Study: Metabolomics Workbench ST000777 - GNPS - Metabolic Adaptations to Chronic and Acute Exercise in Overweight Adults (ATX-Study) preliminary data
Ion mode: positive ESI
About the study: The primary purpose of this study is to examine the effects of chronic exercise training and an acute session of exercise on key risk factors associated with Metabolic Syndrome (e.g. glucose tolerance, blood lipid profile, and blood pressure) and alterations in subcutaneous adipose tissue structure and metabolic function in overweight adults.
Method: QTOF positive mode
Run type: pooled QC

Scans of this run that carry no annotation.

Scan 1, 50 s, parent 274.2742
Product m/z	height
167.9930	1.00
274.2740	0.30
212.2366	0.12
107.0518	0.07
124.0281	0.05
221.1944	0.04
136.0224	0.03
135.0168	0.03
214.0757	0.02
88.1148	0.02

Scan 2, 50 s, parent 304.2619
Product m/z	height
219.1760	1.00
113.0605	0.20
287.2045	0.15
203.1357	0.13
203.1478	0.03

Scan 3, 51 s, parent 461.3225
Product m/z	height
461.3251	1.00
296.9225	0.19
245.1537	0.12
399.0285	0.09
120.0886	0.05
443.2719	0.03
416.2135	0.03
312.9752	0.03
203.1086	0.02
119.0838	0.02

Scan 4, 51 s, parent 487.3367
Product m/z	height
487.3380	1.00
262.9768	0.04

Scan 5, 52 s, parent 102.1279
Product m/z	height
102.1302	1.00
60.0476	0.29
60.0842	0.20

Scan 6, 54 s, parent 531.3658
Product m/z	height
531.3662	1.00
514.3808	0.07
307.1815	0.05
514.1968	0.05

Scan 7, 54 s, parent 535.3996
Product m/z	height
535.3987	1.00
414.9385	0.14
517.3795	0.09
373.2752	0.06
517.3973	0.06
453.1770	0.05
100.1150	0.04
256.9654	0.04
389.2505	0.03
59.0629	0.03

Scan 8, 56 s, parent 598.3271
Product m/z	height
598.3261	1.00
511.2164	0.14
88.1148	0.14

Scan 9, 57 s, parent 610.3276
Product m/z	height
610.3244	1.00
511.2203	0.47
100.1124	0.06
393.1517	0.02

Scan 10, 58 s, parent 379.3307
Product m/z	height
214.9508	1.00
318.9971	0.37
258.9526	0.36
256.9619	0.33
319.1610	0.27
209.0966	0.17
196.9471	0.17
306.2517	0.16
214.9650	0.13
154.9316	0.11

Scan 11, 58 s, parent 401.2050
Product m/z	height
296.9662	1.00
401.2038	0.72
340.9067	0.66
214.9682	0.52
88.1174	0.42
59.0669	0.30
89.1164	0.08

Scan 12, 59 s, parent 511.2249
Product m/z	height
511.2231	1.00
393.1429	0.41
433.1868	0.09
119.0858	0.07
275.0725	0.07
493.3963	0.06
215.0459	0.06
